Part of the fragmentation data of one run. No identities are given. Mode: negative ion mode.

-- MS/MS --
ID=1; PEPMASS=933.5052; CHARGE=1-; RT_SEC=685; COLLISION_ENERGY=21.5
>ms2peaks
100.932,21
115.919,54
158.974,100

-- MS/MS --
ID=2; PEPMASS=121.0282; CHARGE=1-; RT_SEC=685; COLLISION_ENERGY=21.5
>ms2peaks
57.423,3
63.817,3
70.820,17
94.028,9
106.559,3
121.028,100

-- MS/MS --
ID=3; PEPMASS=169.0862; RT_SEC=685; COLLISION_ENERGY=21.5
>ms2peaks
71.049,12
97.065,6
123.080,6
125.060,8
125.096,100
126.100,5
169.086,42

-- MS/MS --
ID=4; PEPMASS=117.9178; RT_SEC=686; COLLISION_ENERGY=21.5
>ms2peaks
99.924,100
100.924,14
101.923,6
117.918,49

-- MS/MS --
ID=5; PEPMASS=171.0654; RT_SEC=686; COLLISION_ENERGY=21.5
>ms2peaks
59.012,7
109.064,9
127.075,100
127.112,18
171.066,41

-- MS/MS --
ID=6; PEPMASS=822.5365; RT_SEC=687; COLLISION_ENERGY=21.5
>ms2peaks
173.851,5
247.168,5
255.097,5
272.211,5
277.217,87
278.221,100
279.224,46
280.227,12
348.857,5
400.763,5
416.312,5
667.055,5
762.509,6
768.221,6

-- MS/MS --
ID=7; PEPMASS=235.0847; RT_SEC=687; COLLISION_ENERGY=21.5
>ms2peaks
53.037,24
60.955,22
89.924,27
90.932,79
102.932,35
128.985,38
145.016,100
146.959,85

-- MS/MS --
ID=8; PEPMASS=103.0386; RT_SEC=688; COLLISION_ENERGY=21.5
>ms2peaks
57.033,100
59.049,18
100.925,22
103.039,57

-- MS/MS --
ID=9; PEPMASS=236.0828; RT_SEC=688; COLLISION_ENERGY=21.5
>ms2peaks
91.930,32
103.919,29
104.088,16
163.926,14
174.009,37
176.025,89
178.040,100
236.084,19

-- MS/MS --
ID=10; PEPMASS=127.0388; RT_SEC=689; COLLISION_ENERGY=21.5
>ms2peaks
63.755,39
71.182,62
71.187,90
71.190,56
83.049,100
100.781,36
120.308,39
127.039,47

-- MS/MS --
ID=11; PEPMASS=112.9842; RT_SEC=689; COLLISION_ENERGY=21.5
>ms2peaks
68.994,100
112.984,10

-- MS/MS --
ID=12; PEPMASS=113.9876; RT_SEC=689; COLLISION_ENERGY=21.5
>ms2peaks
68.994,100
69.998,94
97.930,25
113.988,23

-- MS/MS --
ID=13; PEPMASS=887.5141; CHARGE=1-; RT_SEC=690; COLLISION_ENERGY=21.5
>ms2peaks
68.994,17
70.919,5
70.923,7
112.984,100

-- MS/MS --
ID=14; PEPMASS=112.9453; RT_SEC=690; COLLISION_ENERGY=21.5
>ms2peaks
68.994,100

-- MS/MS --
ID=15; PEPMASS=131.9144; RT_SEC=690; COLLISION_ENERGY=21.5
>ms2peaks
100.932,5
115.919,100

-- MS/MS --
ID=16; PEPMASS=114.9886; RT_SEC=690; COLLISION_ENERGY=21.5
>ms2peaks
68.994,25
97.930,10
99.924,100

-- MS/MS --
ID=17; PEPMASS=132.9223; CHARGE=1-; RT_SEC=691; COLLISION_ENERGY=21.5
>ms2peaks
100.932,6
115.919,100
116.920,4
132.922,18

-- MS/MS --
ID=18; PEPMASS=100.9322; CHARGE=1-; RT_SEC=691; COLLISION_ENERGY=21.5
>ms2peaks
99.924,35
99.959,1
100.925,31
100.932,100
101.023,1

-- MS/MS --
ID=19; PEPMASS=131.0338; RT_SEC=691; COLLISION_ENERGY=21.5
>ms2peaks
85.064,21
87.044,57
99.919,7
99.924,43
106.951,7
113.925,100
131.034,34

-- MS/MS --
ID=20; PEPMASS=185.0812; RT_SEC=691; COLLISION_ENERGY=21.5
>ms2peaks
66.929,7
123.081,13
125.096,27
140.898,52
141.091,100
153.932,7
156.894,56
185.081,75

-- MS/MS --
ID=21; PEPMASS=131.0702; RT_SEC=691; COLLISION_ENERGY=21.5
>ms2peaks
58.964,6
71.075,35
85.064,13
87.044,44
99.924,35
113.925,100
131.070,42

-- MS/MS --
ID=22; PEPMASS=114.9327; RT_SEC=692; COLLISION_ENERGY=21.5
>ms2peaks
68.994,25
97.930,9
99.924,77
114.933,100

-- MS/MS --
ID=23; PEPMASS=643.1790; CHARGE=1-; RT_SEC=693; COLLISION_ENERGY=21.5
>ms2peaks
69.011,66
69.016,23
100.932,23
115.919,48
158.974,100

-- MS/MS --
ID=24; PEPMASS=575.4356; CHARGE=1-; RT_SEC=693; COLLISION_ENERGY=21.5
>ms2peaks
63.938,5
196.047,4
241.216,9
321.177,4
333.211,35
406.730,4
548.564,5
575.435,100

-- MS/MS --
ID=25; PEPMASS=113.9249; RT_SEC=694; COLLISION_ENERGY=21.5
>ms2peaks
68.994,50
69.998,48
97.930,12
113.925,100

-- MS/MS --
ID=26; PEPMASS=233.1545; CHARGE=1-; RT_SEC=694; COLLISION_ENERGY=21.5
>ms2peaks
62.921,1
83.049,1
159.066,1
184.223,1
188.941,2
222.191,1
233.154,100

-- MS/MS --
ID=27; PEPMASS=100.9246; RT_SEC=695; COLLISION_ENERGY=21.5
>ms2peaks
83.929,2
100.925,100

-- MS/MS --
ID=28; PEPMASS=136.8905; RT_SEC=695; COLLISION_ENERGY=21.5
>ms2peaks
69.030,99
93.033,29
119.112,4
136.891,100

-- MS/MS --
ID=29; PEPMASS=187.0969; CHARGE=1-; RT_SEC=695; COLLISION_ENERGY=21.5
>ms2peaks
70.920,6
99.924,2
125.096,46
126.100,2
142.897,6
143.071,2
143.107,2
143.898,6
158.892,8
159.893,11
169.086,2
187.097,100

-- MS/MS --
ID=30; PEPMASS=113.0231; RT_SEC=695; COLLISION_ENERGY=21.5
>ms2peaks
68.994,100

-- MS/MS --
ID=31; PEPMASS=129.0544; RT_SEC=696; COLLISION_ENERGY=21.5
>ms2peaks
85.028,80
99.924,100
101.023,59
129.054,68

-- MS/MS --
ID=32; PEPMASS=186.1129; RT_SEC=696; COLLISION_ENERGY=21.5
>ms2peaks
125.096,58
126.099,4
142.094,4
142.122,2
142.897,7
158.892,9
169.086,2
186.113,100

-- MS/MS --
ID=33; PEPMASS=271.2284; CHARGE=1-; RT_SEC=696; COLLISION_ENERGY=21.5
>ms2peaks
57.035,2
271.228,100

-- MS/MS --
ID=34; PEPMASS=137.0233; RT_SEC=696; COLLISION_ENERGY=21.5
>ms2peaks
79.922,12
93.033,97
128.169,11
137.023,100

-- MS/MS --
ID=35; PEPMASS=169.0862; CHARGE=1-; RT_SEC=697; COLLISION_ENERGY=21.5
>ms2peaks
71.049,8
97.064,6
125.060,12
125.096,100
169.086,41

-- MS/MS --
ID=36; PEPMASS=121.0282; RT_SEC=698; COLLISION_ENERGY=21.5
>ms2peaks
55.622,2
70.819,2
89.159,2
94.028,6
97.268,7
121.028,100

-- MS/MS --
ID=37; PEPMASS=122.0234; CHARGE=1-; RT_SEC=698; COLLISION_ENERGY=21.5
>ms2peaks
52.927,4
94.028,44
122.024,100

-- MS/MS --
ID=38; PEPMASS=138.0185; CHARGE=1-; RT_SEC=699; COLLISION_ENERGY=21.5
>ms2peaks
108.020,10
111.007,5
122.996,3
138.018,100

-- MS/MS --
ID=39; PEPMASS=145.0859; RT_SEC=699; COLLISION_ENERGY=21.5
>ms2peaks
83.049,5
99.080,4
99.924,6
100.932,53
101.060,6
101.932,6
115.919,100
116.919,11
116.927,5
145.086,7

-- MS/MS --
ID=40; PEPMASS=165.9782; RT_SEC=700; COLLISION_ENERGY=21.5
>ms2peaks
58.084,3
118.878,3
121.985,4
122.060,3
165.978,100

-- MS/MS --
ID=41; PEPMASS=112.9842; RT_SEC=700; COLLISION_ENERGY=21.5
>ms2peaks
68.994,100
112.984,10

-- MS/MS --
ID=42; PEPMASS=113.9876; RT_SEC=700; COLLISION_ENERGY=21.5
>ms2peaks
68.994,100
69.998,56
97.930,22
113.988,18

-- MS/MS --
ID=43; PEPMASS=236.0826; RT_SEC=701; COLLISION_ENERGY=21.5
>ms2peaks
68.986,100
91.929,6
103.919,14
174.009,12
176.024,24
178.040,38
203.222,5
236.085,7

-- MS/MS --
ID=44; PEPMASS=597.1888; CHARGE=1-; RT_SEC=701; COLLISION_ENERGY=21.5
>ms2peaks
95.097,6
100.932,19
112.984,16
115.919,42
137.819,5
153.861,6
158.974,100
260.241,7
332.723,6
382.906,7

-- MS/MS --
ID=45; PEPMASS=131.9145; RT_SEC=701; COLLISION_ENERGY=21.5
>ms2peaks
99.924,5
100.932,7
115.919,100

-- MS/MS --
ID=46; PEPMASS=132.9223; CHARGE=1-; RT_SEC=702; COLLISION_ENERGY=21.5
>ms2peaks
100.932,7
115.919,100
116.919,4
132.922,17

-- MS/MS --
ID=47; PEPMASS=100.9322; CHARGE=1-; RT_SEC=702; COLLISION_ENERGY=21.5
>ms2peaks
99.924,34
100.902,1
100.925,29
100.932,100
100.966,1
101.023,1

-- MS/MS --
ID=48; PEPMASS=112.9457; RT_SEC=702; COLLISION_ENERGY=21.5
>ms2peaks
68.994,100

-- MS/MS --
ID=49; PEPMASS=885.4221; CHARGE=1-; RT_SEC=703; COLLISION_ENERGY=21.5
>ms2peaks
78.957,8
128.147,8
148.084,7
196.037,26
214.049,18
252.955,9
270.966,22
345.679,7
470.028,7
531.180,11
533.197,42
535.210,30
551.204,14
577.185,98
579.202,100
793.412,79
808.490,9
885.418,17

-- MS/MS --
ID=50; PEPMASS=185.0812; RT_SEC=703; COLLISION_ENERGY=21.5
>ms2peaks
66.042,6
97.064,10
123.080,19
125.096,28
140.899,45
141.091,100
156.894,64
167.071,7
185.081,57

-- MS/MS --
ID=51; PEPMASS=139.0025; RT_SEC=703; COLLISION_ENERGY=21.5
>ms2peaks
62.984,16
79.080,18
111.007,66
139.003,100

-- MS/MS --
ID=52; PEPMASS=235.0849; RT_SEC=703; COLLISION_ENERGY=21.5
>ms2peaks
70.056,100
90.932,31
103.919,11
106.927,17
145.016,42
146.959,33
195.181,10

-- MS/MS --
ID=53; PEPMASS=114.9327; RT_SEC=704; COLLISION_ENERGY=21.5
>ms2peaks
68.994,23
71.049,5
97.930,12
99.924,76
114.933,100

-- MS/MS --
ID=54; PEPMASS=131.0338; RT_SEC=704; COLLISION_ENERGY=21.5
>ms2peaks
71.074,53
85.064,43
87.044,75
99.924,40
109.046,11
113.925,100
128.142,12
131.034,37

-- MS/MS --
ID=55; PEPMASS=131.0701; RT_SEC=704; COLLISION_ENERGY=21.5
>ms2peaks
61.886,8
85.064,34
87.044,73
98.938,9
99.924,32
104.898,8
113.023,15
113.925,100
131.070,37

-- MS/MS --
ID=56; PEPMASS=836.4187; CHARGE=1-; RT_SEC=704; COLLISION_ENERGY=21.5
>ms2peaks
64.957,6
68.945,80
68.949,80
111.106,5
141.959,6
196.893,6
413.207,8
536.985,6
538.166,8
540.175,7
776.374,41
818.404,27
836.417,100

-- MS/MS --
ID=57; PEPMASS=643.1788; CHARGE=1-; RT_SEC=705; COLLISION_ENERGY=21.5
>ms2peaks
68.994,29
68.998,100
100.932,16
105.057,5
115.919,44
158.975,84
556.774,5

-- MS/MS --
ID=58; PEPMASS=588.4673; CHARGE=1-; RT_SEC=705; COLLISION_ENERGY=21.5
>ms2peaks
60.016,2
68.902,2
238.299,2
272.291,2
365.412,2
571.842,2
588.467,100

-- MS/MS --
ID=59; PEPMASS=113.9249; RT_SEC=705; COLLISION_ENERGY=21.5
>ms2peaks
68.994,50
69.998,45
70.028,3
97.930,11
113.925,100

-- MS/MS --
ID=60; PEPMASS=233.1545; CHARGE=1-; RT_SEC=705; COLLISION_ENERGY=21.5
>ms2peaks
68.022,1
83.049,1
97.064,1
159.065,2
188.943,1
193.802,1
201.939,1
233.154,100

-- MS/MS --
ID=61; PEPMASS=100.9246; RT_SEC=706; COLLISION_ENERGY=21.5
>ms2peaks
75.006,2
100.925,100

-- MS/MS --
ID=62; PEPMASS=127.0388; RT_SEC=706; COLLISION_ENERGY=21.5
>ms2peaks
83.049,100
108.980,27
127.039,50

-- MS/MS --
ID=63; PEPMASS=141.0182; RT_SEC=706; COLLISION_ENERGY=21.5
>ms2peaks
70.445,25
70.450,100
79.377,15
87.102,14
104.434,13

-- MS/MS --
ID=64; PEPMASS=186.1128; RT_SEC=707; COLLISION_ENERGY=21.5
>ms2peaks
125.096,74
142.122,3
142.897,8
158.892,11
186.113,100

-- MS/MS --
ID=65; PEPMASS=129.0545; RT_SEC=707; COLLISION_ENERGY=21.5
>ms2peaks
85.028,100
101.023,44
129.054,57

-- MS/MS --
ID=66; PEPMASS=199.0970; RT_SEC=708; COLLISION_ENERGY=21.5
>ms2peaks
96.925,18
110.942,18
153.816,11
155.107,71
156.894,23
199.097,100

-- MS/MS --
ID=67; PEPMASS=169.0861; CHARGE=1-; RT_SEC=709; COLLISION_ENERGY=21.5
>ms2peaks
71.049,8
97.064,8
125.060,9
125.096,100
169.086,40

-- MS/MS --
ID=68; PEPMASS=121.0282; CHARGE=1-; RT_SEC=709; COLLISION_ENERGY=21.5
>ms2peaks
70.193,22
71.432,2
94.028,8
97.269,4
107.044,3
113.162,2
121.028,100

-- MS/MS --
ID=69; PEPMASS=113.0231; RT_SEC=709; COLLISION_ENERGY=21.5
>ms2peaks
68.994,100

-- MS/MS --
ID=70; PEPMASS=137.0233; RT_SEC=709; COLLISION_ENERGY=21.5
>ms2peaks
75.058,14
93.033,84
137.023,100

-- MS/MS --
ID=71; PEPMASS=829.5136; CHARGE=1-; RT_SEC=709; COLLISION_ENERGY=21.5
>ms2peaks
112.984,11
175.055,2
234.021,2
250.929,2
665.311,3
743.473,3
799.378,3
829.515,100

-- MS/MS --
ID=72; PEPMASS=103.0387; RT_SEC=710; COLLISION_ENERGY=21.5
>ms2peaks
57.033,100
59.049,16
100.925,23
103.039,40

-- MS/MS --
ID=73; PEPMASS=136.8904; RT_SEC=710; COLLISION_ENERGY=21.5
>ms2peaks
93.033,24
136.891,100

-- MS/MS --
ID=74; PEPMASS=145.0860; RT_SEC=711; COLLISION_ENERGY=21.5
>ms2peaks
83.049,6
99.080,4
100.932,38
101.059,6
101.932,5
115.919,100
116.919,11
116.927,5
145.086,6

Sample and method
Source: Solanum lycopersicum
Acquired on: Thermo Q Exactive Plus Orbitrap
Material: roots
Strain: Moneymaker
Treatment: hypoxia (48 h waterlogging)
Extract: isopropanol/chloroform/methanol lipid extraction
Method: C30 reversed phase, negative mode
Title: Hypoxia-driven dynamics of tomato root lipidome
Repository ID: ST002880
